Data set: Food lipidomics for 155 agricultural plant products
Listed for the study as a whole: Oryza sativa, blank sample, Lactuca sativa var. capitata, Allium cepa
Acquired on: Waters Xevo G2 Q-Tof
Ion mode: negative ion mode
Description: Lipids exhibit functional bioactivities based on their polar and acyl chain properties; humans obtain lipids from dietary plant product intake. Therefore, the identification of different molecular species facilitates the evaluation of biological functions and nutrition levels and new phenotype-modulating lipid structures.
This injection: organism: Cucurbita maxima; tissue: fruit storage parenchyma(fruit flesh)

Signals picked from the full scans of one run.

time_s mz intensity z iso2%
393 927.666 5.7e2 - -
394 845.679 5.4e2 - -
394 922.692 4.8e2 - -
394 694.446 3.6e2 - -
394 588.499 4.1e2 - -
394 1031.766 3.2e2 - -
394 106.040 3.4e2 - -
394 1058.804 2.3e2 - -
395 961.767 2.6e2 - -
395 844.660 5.4e2 - -
395 941.627 5.4e2 - -
395 694.453 3.4e2 - -
395 854.652 3.4e2 - -
395 697.469 4.0e2 1 -
395 975.726 5.6e2 - -
395 950.707 3.5e2 - -
395 673.480 2.3e2 - -
396 320.715 3.2e2 - -
396 123.057 2.9e2 - -
396 933.716 5.3e2 - -
396 219.847 4.6e2 - -
396 221.843 3.3e2 - -
396 951.712 2.5e2 - -
397 907.686 3.9e2 - -
397 187.942 3.7e2 - -
397 879.673 3.7e2 - -
397 767.409 3.3e2 - -
397 696.461 2.3e2 - -
397 905.701 4.9e2 1 -
397 887.693 7.1e2 - -
397 144.879 5.9e2 - -
397 692.433 3.7e2 - -
397 485.274 2.4e2 - -
398 933.726 5.9e2 - -
398 199.803 5.4e2 - -
398 830.569 2.8e2 - -
398 922.703 5.8e2 - -
398 1444.943 4.4e2 - -
398 916.730 3.4e2 - -
398 696.473 3.1e2 - -
399 144.882 3.3e2 - -
399 924.674 2.8e2 - -
399 923.689 5.7e2 - -
399 199.808 5.0e2 - -
399 887.678 6.4e2 - -
399 960.757 3.1e2 - -
400 106.039 4.4e2 - -
400 975.713 3.1e2 - -
400 1075.753 2.5e2 - -
400 913.713 3.7e2 - -
400 888.697 3.5e2 - -
401 257.822 2.9e2 - -
401 672.470 4.1e2 - -
401 922.691 5.9e2 - -
401 148.049 2.9e2 - -
401 1444.942 2.8e2 - -
402 1443.908 3.8e2 - -
402 950.724 5.9e2 - -
403 848.598 6.2e2 - -
403 160.841 3.3e2 - -
403 100.935 2.3e2 - -
403 485.287 3.0e2 - -
403 935.715 2.3e2 - -
403 908.698 4.7e2 - -
403 320.722 2.9e2 - -
403 906.707 5.6e2 - -
403 917.760 3.1e2 - -
403 110.042 2.4e2 - -
403 162.840 2.3e2 - -
404 974.728 6.1e2 - -
404 106.037 2.2e2 - -
404 324.704 3.8e2 - -
404 943.744 3.0e2 - -
404 767.394 2.4e2 - -
404 960.753 3.8e2 - -
404 909.714 3.0e2 - -
404 843.671 2.2e2 - -
405 935.729 2.5e2 - -
405 672.468 3.4e2 - -
405 485.276 2.5e2 - -
405 908.720 6.4e2 - -
405 692.434 2.9e2 - -
405 1444.925 2.9e2 - -
405 951.708 2.4e2 - -
405 670.455 7.5e2 - -
405 123.056 2.9e2 - -
405 146.877 2.5e2 - -
405 324.716 2.5e2 - -
405 139.004 2.4e2 - -
406 673.470 3.0e2 - -
406 148.053 2.9e2 - -
406 961.748 2.4e2 - -
406 696.470 2.2e2 - -
406 934.712 5.7e2 - -
406 322.719 3.2e2 - -
406 925.711 2.6e2 - -
407 694.447 6.2e2 - -
407 134.036 3.1e2 - -
407 769.429 2.2e2 - -
407 692.447 2.9e2 - -
408 947.717 2.3e2 - -
408 142.883 3.9e2 - -
408 897.700 3.8e2 1 57
408 695.461 6.0e2 1 -
408 144.882 5.2e2 - -
408 320.710 4.3e2 - -
408 935.744 4.0e2 - -
408 255.822 2.2e2 - -
409 789.392 2.3e2 - -
409 136.051 2.2e2 - -
409 926.696 3.4e2 - -
409 1445.939 3.4e2 - -
409 695.471 5.7e2 - -
409 130.040 3.4e2 - -
409 219.843 4.5e2 - -
409 672.464 3.5e2 - -
409 322.709 3.1e2 - -
409 1443.945 2.9e2 - -
409 1446.970 2.3e2 - -
410 883.683 3.4e2 - -
410 767.429 2.6e2 - -
410 857.680 6.3e2 1 -
410 187.942 2.9e2 - -
410 124.050 2.5e2 - -
410 1445.970 3.1e2 - -
410 221.843 2.2e2 - -
411 322.721 2.2e2 - -
412 672.477 7.1e2 - -
412 941.758 2.6e2 - -
412 158.974 2.4e2 - -
412 952.733 6.1e2 1 -
412 320.715 3.7e2 - -
412 696.478 3.2e2 - -
412 1445.944 4.2e2 1 -
412 698.482 3.8e2 - -
412 692.430 3.7e2 - -
412 127.050 2.2e2 - -
413 695.469 7.0e2 - -
413 219.847 3.4e2 - -
413 257.819 2.9e2 - -
413 673.477 2.7e2 - -
413 962.759 2.6e2 - -
413 789.404 3.1e2 - -
413 322.713 3.6e2 - -
413 1003.760 2.8e2 - -
413 927.713 2.1e2 - -
414 1443.930 4.2e2 - -
414 672.456 3.7e2 - -
414 144.881 3.4e2 - -
414 255.824 3.0e2 - -
415 695.458 5.4e2 - -
415 673.487 5.0e2 - -
415 953.727 4.6e2 - -
415 909.708 4.5e2 - -
415 219.845 4.0e2 - -
415 137.036 3.1e2 - -
415 1447.946 2.2e2 - -
415 692.440 3.8e2 - -
415 1011.716 2.6e2 - -
415 106.039 2.2e2 - -
416 977.741 6.6e2 - -
416 697.483 3.4e2 - -
416 124.049 2.4e2 - -
416 100.933 4.0e2 - -
416 727.429 4.0e2 - -
416 1445.941 3.9e2 - -
416 672.467 3.5e2 - -
417 142.883 2.7e2 - -
417 673.480 5.4e2 - -
417 943.748 5.8e2 - -
418 692.436 3.8e2 - -
418 221.844 3.1e2 - -
418 947.767 2.2e2 - -
418 219.843 3.7e2 - -
418 100.933 2.8e2 - -
419 917.737 4.9e2 - -
419 945.763 3.1e2 - -
420 695.467 5.5e2 - -
420 221.842 2.2e2 - -
420 910.716 2.4e2 - -
421 692.440 6.6e2 - -
421 139.047 3.8e2 - -
421 1421.946 2.8e2 - -
421 755.423 2.7e2 - -
421 959.745 4.4e2 - -
421 142.888 2.8e2 - -
421 123.055 2.2e2 - -
422 694.444 3.3e2 - -
422 697.481 5.6e2 - -
422 945.759 4.1e2 - -
422 987.769 3.7e2 - -
422 219.847 3.0e2 - -
422 616.539 2.2e2 - -
423 672.463 4.8e2 - -
423 137.012 4.1e2 - -
423 695.473 7.5e2 - -
423 962.764 2.5e2 - -
424 673.484 4.2e2 - -
424 124.051 2.8e2 - -
424 144.882 4.1e2 - -
424 794.622 4.7e2 - -
424 767.422 3.7e2 - -
424 148.052 3.5e2 - -
424 927.718 3.1e2 - -
424 199.807 4.9e2 - -
424 732.430 4.6e2 - -
425 979.769 3.3e2 - -
425 187.943 2.5e2 - -
425 953.747 3.7e2 - -
425 767.415 3.0e2 - -
425 158.976 5.0e2 - -
425 320.720 3.0e2 - -
425 699.494 2.4e2 - -
426 697.488 5.9e2 - -
426 932.731 2.9e2 - -
426 1448.954 3.5e2 - -
426 180.839 7.3e2 - -
426 949.732 2.3e2 - -
426 144.880 3.7e2 - -
426 952.723 2.5e2 - -
426 907.708 2.4e2 - -
427 695.459 4.3e2 - -
427 124.052 4.2e2 - -
427 1446.934 2.2e2 - -
427 100.934 3.7e2 - -
427 1447.959 3.6e2 - -
427 948.755 2.3e2 - -
427 160.839 2.2e2 - -
427 673.474 4.2e2 - -
427 960.756 2.9e2 - -
427 692.445 2.8e2 - -
428 691.433 7.5e2 - -
428 962.765 6.1e2 - -
428 951.745 4.9e2 - -
428 106.042 2.6e2 - -
428 199.805 3.8e2 - -
428 697.474 3.4e2 - -
428 672.474 3.4e2 - -
428 180.841 7.0e2 - -
428 1063.812 2.8e2 - -
428 789.381 2.6e2 - -
429 1448.956 3.4e2 - -
429 932.726 3.9e2 - -
429 187.940 2.9e2 - -
429 134.038 2.3e2 - -
429 767.417 2.3e2 - -
430 672.463 7.1e2 - -
430 1422.934 2.2e2 - -
430 960.754 3.9e2 - -
430 124.052 3.5e2 - -
430 934.734 2.1e2 - -
430 136.051 2.4e2 - -
431 697.471 4.4e2 - -
431 219.844 3.5e2 - -
431 322.715 3.4e2 - -
431 789.400 2.3e2 - -
431 670.458 7.6e2 - -
432 199.808 3.1e2 - -
432 144.880 5.6e2 - -
432 673.490 4.3e2 - -
432 187.942 3.4e2 - -
432 959.740 2.6e2 - -
432 931.717 2.5e2 - -
432 107.025 2.2e2 - -
432 1089.819 2.8e2 - -
433 692.438 4.3e2 - -
433 954.735 2.7e2 - -
433 158.976 2.3e2 - -
433 696.468 3.3e2 - -
433 958.730 3.0e2 - -
434 197.809 6.8e2 - -
434 953.717 4.3e2 - -
434 137.008 2.7e2 - -
434 697.478 4.7e2 - -
434 318.717 2.9e2 - -
434 199.804 2.5e2 - -
434 958.748 2.2e2 - -
435 672.466 6.1e2 - -
435 320.716 3.5e2 - -
435 694.452 2.7e2 - -
435 951.751 3.5e2 - -
435 727.407 3.0e2 - -
435 148.053 2.7e2 - -
435 978.759 2.5e2 - -
436 100.933 5.4e2 - -
436 962.767 3.6e2 - -
436 694.439 3.5e2 - -
436 322.718 2.7e2 - -
436 673.483 4.6e2 - -
436 1140.857 4.2e2 - -
436 160.843 3.3e2 - -
436 951.727 3.3e2 - -
436 767.420 2.6e2 - -
436 696.466 2.3e2 - -
436 697.474 4.3e2 - -
436 963.778 3.6e2 - -
437 691.426 7.6e2 - -
437 1397.963 2.2e2 - -
438 672.474 3.5e2 - -
438 789.410 2.5e2 - -
438 110.035 2.3e2 - -
438 695.456 6.3e2 - -
438 1423.956 5.2e2 - -
438 769.409 4.4e2 - -
439 139.006 3.4e2 - -
439 962.767 2.5e2 - -
439 221.840 3.4e2 - -
439 485.284 2.3e2 - -
439 691.433 6.9e2 1 -
439 123.058 5.7e2 - -
439 791.399 5.5e2 - -
440 937.748 2.2e2 - -
440 695.467 4.9e2 - -
440 697.491 3.4e2 - -
440 127.050 2.4e2 - -
441 322.718 2.7e2 - -
441 206.972 2.6e2 - -
441 767.414 5.9e2 - -
441 1449.971 5.0e2 1 -
441 698.461 3.1e2 - -
441 672.468 5.1e2 - -
441 936.773 4.1e2 - -
441 320.721 3.5e2 - -
442 148.053 2.4e2 - -
442 134.034 2.8e2 - -
442 696.468 2.9e2 - -
442 142.882 3.7e2 - -
442 137.010 2.9e2 - -
443 698.480 2.8e2 - -
443 219.846 4.5e2 - -
443 322.714 3.6e2 - -
443 485.286 2.6e2 - -
444 941.744 3.2e2 - -
444 199.803 3.7e2 - -
444 187.949 2.3e2 - -
445 130.046 2.4e2 - -
445 692.428 3.1e2 - -
445 182.836 2.5e2 - -
446 673.466 2.7e2 - -
446 941.755 4.5e2 - -
446 134.036 2.6e2 - -
446 148.050 5.3e2 - -
447 695.468 6.3e2 - -
447 732.442 2.7e2 - -
447 123.059 3.4e2 - -
447 670.459 5.0e2 - -
447 110.039 2.3e2 - -
447 430.631 2.4e2 - -
448 106.040 2.9e2 - -
448 318.725 2.7e2 - -
448 693.451 7.4e2 - -
448 199.801 5.2e2 - -
448 756.446 2.6e2 - -
448 144.881 5.2e2 - -
448 485.278 2.7e2 - -
449 107.026 3.8e2 - -
449 158.975 3.3e2 - -
449 691.435 7.2e2 - -
449 322.712 3.1e2 - -
449 322.720 4.2e2 - -
449 672.455 4.4e2 - -
449 789.405 3.8e2 - -
449 320.718 3.5e2 - -
449 696.469 3.3e2 - -
450 197.812 4.8e2 - -
450 698.484 2.4e2 - -
450 139.007 2.3e2 - -
450 697.491 4.4e2 - -
450 694.454 3.3e2 - -
451 199.804 3.0e2 - -
451 1144.871 3.9e2 - -
451 1142.869 7.5e2 - -
452 320.715 5.4e2 - -
452 673.477 2.8e2 - -
452 100.931 2.8e2 - -
452 943.763 6.7e2 - -
452 106.040 3.0e2 - -
452 160.845 2.4e2 - -
453 219.846 2.7e2 - -
453 933.728 2.6e2 - -
453 699.491 2.5e2 - -
453 127.054 2.8e2 - -
453 137.040 2.3e2 - -
453 187.945 4.5e2 - -
453 158.974 3.4e2 - -
454 144.878 4.9e2 - -
454 692.433 4.8e2 - -
454 1143.880 3.2e2 - -
454 182.833 2.4e2 - -
454 695.461 6.9e2 - -
454 142.882 4.5e2 - -
454 1168.882 3.3e2 1 -
454 182.838 4.0e2 - -
454 106.041 2.7e2 - -
455 485.282 3.7e2 - -
455 221.844 2.7e2 - -
455 672.469 5.0e2 - -
455 322.718 4.2e2 - -
456 691.436 6.8e2 - -
456 695.472 5.9e2 - -
